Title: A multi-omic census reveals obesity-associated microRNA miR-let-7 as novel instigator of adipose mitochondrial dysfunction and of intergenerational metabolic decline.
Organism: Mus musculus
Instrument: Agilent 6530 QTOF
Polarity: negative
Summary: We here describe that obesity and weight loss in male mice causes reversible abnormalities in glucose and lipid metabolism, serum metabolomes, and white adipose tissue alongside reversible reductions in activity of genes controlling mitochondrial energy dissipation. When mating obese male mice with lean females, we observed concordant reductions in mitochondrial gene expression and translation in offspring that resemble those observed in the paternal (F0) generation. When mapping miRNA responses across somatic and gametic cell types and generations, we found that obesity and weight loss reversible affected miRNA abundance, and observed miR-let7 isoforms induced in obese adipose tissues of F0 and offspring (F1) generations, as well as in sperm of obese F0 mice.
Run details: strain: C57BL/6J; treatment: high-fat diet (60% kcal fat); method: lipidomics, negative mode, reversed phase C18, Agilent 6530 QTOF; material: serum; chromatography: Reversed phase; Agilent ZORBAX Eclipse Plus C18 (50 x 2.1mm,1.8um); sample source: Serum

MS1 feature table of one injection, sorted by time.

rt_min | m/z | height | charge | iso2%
3.76 | 209.005 | 1.4e3 | - | -
3.77 | 422.138 | 1.9e3 | - | -
3.77 | 283.036 | 1.3e3 | - | -
3.77 | 475.209 | 1.1e3 | - | -
3.77 | 425.295 | 1.7e3 | - | -
3.77 | 333.280 | 1.7e3 | 1 | -
3.79 | 645.508 | 1.2e3 | 1 | -
3.79 | 583.402 | 1.1e3 | - | -
3.80 | 233.028 | 1.6e3 | - | -
3.80 | 227.129 | 1.5e3 | - | -
3.81 | 239.096 | 2.7e3 | - | -
3.81 | 155.006 | 1.7e3 | - | -
3.81 | 621.001 | 1.4e3 | - | -
3.81 | 1004.538 | 2.9e3 | 1 | -
3.81 | 778.514 | 2.4e3 | 1 | 26
3.81 | 762.509 | 2.3e3 | 1 | -
3.81 | 101.005 | 1.9e3 | - | -
3.81 | 422.143 | 1.5e3 | - | -
3.81 | 179.060 | 1.3e3 | - | -
3.81 | 300.008 | 1.2e3 | - | -
3.81 | 455.012 | 1.2e3 | - | -
3.82 | 195.085 | 1.4e3 | - | -
3.83 | 855.503 | 1.4e3 | 1 | -
3.83 | 786.511 | 1.1e3 | - | -
3.84 | 113.073 | 2.6e3 | - | -
3.84 | 388.029 | 1.3e3 | - | -
3.85 | 670.469 | 2.8e3 | 1 | 21
3.85 | 305.219 | 1.8e3 | - | -
3.86 | 473.286 | 2.5e3 | 1 | -
3.86 | 617.462 | 1.1e3 | - | -
3.87 | 591.468 | 2.7e3 | - | -
3.87 | 555.288 | 1.1e3 | - | -
3.88 | 321.003 | 1.3e3 | - | -
3.89 | 630.477 | 3.3e3 | 1 | -
3.91 | 606.366 | 1.7e3 | - | -
3.91 | 158.938 | 1.4e3 | - | -
3.91 | 714.504 | 2.8e3 | 1 | 17
3.91 | 865.503 | 1.4e3 | 1 | -
3.91 | 219.009 | 1.4e3 | - | -
3.91 | 403.121 | 1.2e3 | - | -
3.92 | 817.507 | 1.4e3 | - | -
3.92 | 715.037 | 1.2e3 | - | -
3.92 | 297.271 | 1.2e3 | - | -
3.92 | 841.500 | 1.1e3 | - | -
3.93 | 657.359 | 1.6e3 | - | -
3.93 | 1097.698 | 1.3e3 | 1 | -
3.93 | 983.012 | 1.3e3 | - | -
3.93 | 685.391 | 1.3e3 | 1 | -
3.93 | 340.129 | 1.1e3 | - | -
3.94 | 627.018 | 2.7e3 | - | -
3.94 | 456.996 | 1.6e3 | - | -
3.95 | 283.033 | 1.4e3 | - | -
3.95 | 791.021 | 1.1e3 | - | -
3.96 | 359.295 | 2.0e3 | 1 | -
3.96 | 633.035 | 1.9e3 | - | -
3.96 | 551.032 | 3.0e3 | 1 | -
3.96 | 874.587 | 2.3e3 | 1 | 29
3.96 | 203.030 | 1.1e3 | - | -
3.97 | 309.176 | 2.8e3 | - | -
3.97 | 335.035 | 1.5e3 | - | -
3.97 | 423.145 | 1.3e3 | 1 | -
3.97 | 195.083 | 1.2e3 | - | -
3.98 | 739.510 | 1.8e3 | - | -
4.00 | 1398.810 | 1.5e3 | 1 | -
4.01 | 101.005 | 1.8e3 | - | -
4.01 | 233.030 | 1.6e3 | - | -
4.01 | 901.547 | 1.5e3 | 1 | -
4.01 | 221.005 | 1.3e3 | - | -
4.01 | 455.015 | 1.1e3 | - | -
4.01 | 815.552 | 1.3e3 | 1 | -
4.01 | 447.267 | 1.1e3 | - | -
4.03 | 614.481 | 3.2e3 | 1 | -
4.03 | 225.006 | 2.3e3 | - | -
4.03 | 830.497 | 1.3e3 | 1 | -
4.03 | 171.098 | 1.1e3 | - | -
4.05 | 655.425 | 1.5e3 | 1 | -
4.05 | 101.002 | 1.9e3 | - | -
4.05 | 763.557 | 1.6e3 | - | -
4.05 | 300.011 | 1.3e3 | - | -
4.06 | 666.470 | 2.6e3 | 1 | 24
4.06 | 219.005 | 1.2e3 | - | -
4.06 | 482.155 | 1.1e3 | - | -
4.08 | 915.521 | 3.1e3 | 1 | -
4.08 | 997.522 | 1.1e3 | 1 | -
4.09 | 1081.699 | 3.2e3 | 1 | 29
4.09 | 765.529 | 2.4e3 | - | -
4.09 | 363.251 | 1.3e3 | - | -
4.10 | 788.524 | 1.9e3 | 1 | -
4.10 | 155.005 | 1.6e3 | - | -
4.10 | 423.328 | 2.2e3 | 1 | -
4.10 | 335.294 | 1.8e3 | - | -
4.11 | 325.184 | 1.2e3 | - | -
4.11 | 283.036 | 1.1e3 | - | -
4.12 | 686.520 | 3.1e3 | 1 | -
4.12 | 378.099 | 1.1e3 | - | -
4.12 | 666.990 | 1.1e3 | - | -
4.13 | 309.175 | 3.3e3 | 1 | -
4.13 | 1021.525 | 3.0e3 | 1 | -
4.13 | 1225.742 | 2.8e3 | 1 | 31
4.13 | 1103.526 | 2.4e3 | 1 | -
